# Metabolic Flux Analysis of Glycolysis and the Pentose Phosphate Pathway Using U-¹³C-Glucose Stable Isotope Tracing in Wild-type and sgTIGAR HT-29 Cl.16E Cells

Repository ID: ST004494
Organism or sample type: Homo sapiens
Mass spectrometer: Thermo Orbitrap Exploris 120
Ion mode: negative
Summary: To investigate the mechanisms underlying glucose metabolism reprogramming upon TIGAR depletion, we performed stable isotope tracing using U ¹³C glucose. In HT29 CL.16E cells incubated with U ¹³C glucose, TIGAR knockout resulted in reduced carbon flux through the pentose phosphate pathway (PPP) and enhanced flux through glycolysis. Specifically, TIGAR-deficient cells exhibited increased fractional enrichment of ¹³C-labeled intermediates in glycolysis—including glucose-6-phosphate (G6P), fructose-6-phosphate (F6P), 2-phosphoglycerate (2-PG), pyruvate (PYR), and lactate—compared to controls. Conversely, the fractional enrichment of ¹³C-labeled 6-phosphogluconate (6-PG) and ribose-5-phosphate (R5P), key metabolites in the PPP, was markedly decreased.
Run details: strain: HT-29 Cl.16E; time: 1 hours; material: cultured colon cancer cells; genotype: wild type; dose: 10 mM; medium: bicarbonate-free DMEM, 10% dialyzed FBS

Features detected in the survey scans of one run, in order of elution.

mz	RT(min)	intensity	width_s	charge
193.0264	5.39	1.3e6	5	-
197.0399	5.39	1.0e6	4	-
125.9653	5.39	8.5e5	2	1
442.0687	5.39	5.6e5	3	-
84.9387	5.39	3.1e5	3	-
303.0236	5.39	2.4e5	3	-
290.0598	5.40	1.2e6	2	1
663.0349	5.40	6.7e5	2	-
641.0532	5.40	6.2e5	2	1
346.9874	5.40	5.8e5	2	-
265.0331	5.40	3.3e5	3	-
248.9690	5.40	3.2e5	2	-
312.0417	5.40	2.4e5	2	-
320.9875	5.40	2.1e5	2	-
308.1181	5.40	2.0e5	3	-
196.0365	5.40	1.0e6	4	-
115.9207	5.40	1.0e6	2	-
486.0329	5.40	1.0e6	2	1
143.9758	5.40	8.1e5	2	1
508.0148	5.40	6.2e5	3	1
488.0396	5.40	5.6e5	2	1
78.9590	5.40	3.8e5	5	-
231.9555	5.40	3.7e5	3	-
284.0542	5.40	3.5e5	2	-
665.0414	5.40	2.9e5	2	1
444.0767	5.40	2.5e5	3	-
464.0390	5.40	2.4e5	2	-
168.9894	5.41	4.1e5	7	-
502.0069	5.41	3.0e5	2	-
214.0208	5.41	2.7e5	4	-
99.9258	5.41	2.7e5	4	-
510.0214	5.41	2.2e5	2	1
486.0209	5.41	2.1e5	2	-
679.0085	5.41	2.1e5	3	-
818.0555	5.41	2.0e5	2	-
148.0526	5.41	7.7e5	2	-
259.0129	5.41	2.3e5	5	-
685.0165	5.41	2.1e5	2	-
272.0541	5.41	1.9e5	2	-
307.1147	5.41	1.1e6	3	-
133.0143	5.41	1.0e6	2	-
154.0122	5.41	7.8e5	4	1
96.9696	5.41	2.1e5	19	-
231.0623	5.42	2.7e5	3	-
217.0078	5.42	1.6e6	2	1
236.0152	5.42	9.4e5	5	-
154.0622	5.43	4.0e5	1	-
280.1038	5.43	3.6e5	3	-
231.0235	5.43	2.6e5	2	-
323.0287	5.43	8.7e5	2	1
116.9286	5.43	7.9e5	2	-
632.2043	5.43	5.9e5	3	1
644.2446	5.43	3.3e5	3	-
357.1038	5.44	4.1e5	3	1
143.9914	5.44	2.5e5	1	-
318.0184	5.44	3.3e5	5	1
400.0214	5.44	2.0e5	5	-
154.0622	5.45	5.0e5	4	1
310.0770	5.45	4.7e5	2	1
116.9286	5.45	8.6e5	2	-
203.0230	5.46	2.7e5	6	-
243.0623	5.46	2.6e5	2	1
278.0130	5.47	1.9e5	3	-
193.0354	5.48	4.6e5	4	-
116.9286	5.49	9.0e5	2	-
116.9725	5.49	2.9e5	5	-
334.1257	5.50	7.5e5	3	1
130.0874	5.50	2.9e5	6	-
188.0564	5.51	2.5e5	2	-
89.0244	5.52	4.1e5	2	-
142.0203	5.52	2.0e5	11	-
305.0231	5.52	4.2e5	8	1
223.0200	5.52	2.9e5	8	-
78.9590	5.52	2.3e5	5	-
283.0286	5.52	1.9e5	8	-
410.9874	5.53	2.0e5	7	1
88.0404	5.53	4.4e5	1	-
272.8832	5.53	2.1e5	10	-
194.9058	5.54	1.6e6	10	-
116.9286	5.54	9.2e5	4	-
387.0262	5.54	3.2e5	8	1
130.0510	5.54	2.1e5	2	-
174.0408	5.54	1.4e6	2	1
143.9915	5.54	6.0e5	7	-
99.0087	5.54	3.0e5	1	-
195.9058	5.54	2.5e5	11	-
88.0404	5.54	4.1e5	2	-
203.0231	5.55	3.0e5	12	1
78.9590	5.55	2.7e5	1	-
239.1150	5.56	2.4e5	3	-
303.0075	5.56	2.0e5	2	-
99.0088	5.57	1.9e6	2	1
221.0044	5.57	3.7e5	2	-
201.9969	5.57	2.4e5	2	-
139.0013	5.57	1.9e5	2	-
194.9058	5.58	1.4e6	2	-
258.0385	5.58	1.0e6	2	1
343.0911	5.58	6.6e5	1	1
352.0565	5.58	6.2e5	2	-
132.0303	5.58	5.7e5	4	-
171.0064	5.58	5.2e5	2	-
216.9446	5.58	4.1e5	2	-
161.0456	5.58	2.3e5	4	-
74.0248	5.58	2.1e5	5	-
134.8947	5.58	7.5e5	7	-
89.0244	5.58	5.1e5	2	-
136.8917	5.58	2.6e5	3	-
243.0275	5.58	1.9e5	1	-
111.0088	5.59	1.8e6	2	-
229.0119	5.59	1.1e6	2	-
636.0829	5.59	9.5e5	2	1
78.9590	5.59	6.6e5	3	-
644.0304	5.59	5.7e5	2	-
211.0013	5.59	5.1e5	2	-
953.5786	5.59	4.7e5	2	2
632.0695	5.59	4.3e5	2	-
305.5436	5.59	3.5e5	2	2
224.0234	5.59	3.2e5	2	-
282.0385	5.59	3.2e5	4	-
116.0256	5.59	2.8e5	2	-
173.0092	5.59	2.8e5	2	-
347.0397	5.59	2.3e5	2	-
323.0287	5.59	2.1e5	2	-
713.0343	5.59	2.0e5	3	-
964.5710	5.59	2.0e5	2	1
733.0448	5.59	2.0e5	3	-
302.5335	5.59	1.9e6	2	2
617.1110	5.59	1.6e6	2	1
634.0763	5.59	1.4e6	2	1
494.0470	5.59	7.8e5	2	1
111.0200	5.59	7.7e5	2	-
563.0686	5.59	6.0e5	2	1
684.0514	5.59	5.2e5	1	-
705.9996	5.59	5.1e5	1	-
628.5580	5.59	4.6e5	2	1
328.9373	5.59	4.6e5	1	-
114.0561	5.59	3.5e5	52	-
196.8948	5.59	3.0e5	2	-
942.5868	5.59	2.8e5	2	2
151.5198	5.59	2.6e5	1	-
650.5395	5.59	2.3e5	2	2
643.0610	5.59	2.1e5	2	-
666.0118	5.59	2.1e5	3	1
202.0788	5.59	1.6e6	2	1
96.9696	5.59	8.4e5	2	-
203.0866	5.59	8.1e5	2	-
639.0474	5.59	7.0e5	2	1
271.9261	5.59	5.4e5	1	-
197.0398	5.59	5.2e5	2	-
631.0661	5.59	5.2e5	2	2
201.0710	5.59	4.9e5	2	-
195.0331	5.59	4.7e5	2	-
88.0404	5.59	4.0e5	3	-
306.5469	5.59	3.6e5	1	-
558.0646	5.59	3.6e5	2	1
633.0725	5.59	3.1e5	2	-
726.0343	5.59	3.0e5	3	1
642.0574	5.59	2.6e5	2	2
653.0475	5.59	2.2e5	2	-
656.0584	5.59	2.1e5	3	1
945.5972	5.59	2.1e5	2	2
194.0298	5.59	2.0e5	2	-
158.9391	5.59	1.9e5	3	-
650.0380	5.60	1.4e6	3	1
160.0251	5.60	1.3e6	2	-
732.0409	5.60	8.4e5	3	-
710.0610	5.60	7.4e5	3	1
196.0365	5.60	6.7e5	2	-
130.0874	5.60	4.2e5	2	-
748.0155	5.60	3.4e5	3	1
384.9715	5.60	3.3e5	67	-
814.0448	5.60	3.2e5	3	1
691.0396	5.60	2.6e5	2	-
115.0222	5.60	2.5e5	2	-
639.5483	5.60	2.5e5	2	-
116.0354	5.60	2.4e5	2	-
112.0122	5.60	2.3e5	2	-
172.0008	5.60	2.1e5	2	-
302.0518	5.60	1.9e5	2	-
201.0255	5.60	2.0e6	18	-
231.0623	5.60	1.6e6	1	1
360.9707	5.60	4.6e5	9	-
167.0462	5.60	4.0e5	1	-
186.0408	5.60	2.2e5	1	-
102.0197	5.60	1.9e5	1	-
168.9893	5.61	4.1e5	10	-
146.9660	5.61	7.3e5	1	-
132.0303	5.62	4.7e5	1	-
379.0860	5.62	3.8e5	3	-
217.0466	5.62	2.1e5	2	-
133.0143	5.63	1.1e6	3	-
300.0490	5.63	9.1e5	3	-
195.0328	5.63	3.9e5	1	-
759.1794	5.63	3.4e5	3	1
504.0492	5.63	2.1e5	3	-
403.0386	5.63	1.8e5	3	-
396.0383	5.63	5.5e5	2	1
681.0935	5.63	4.0e5	3	-
115.0222	5.63	3.6e5	2	-
342.0721	5.63	2.5e5	3	-
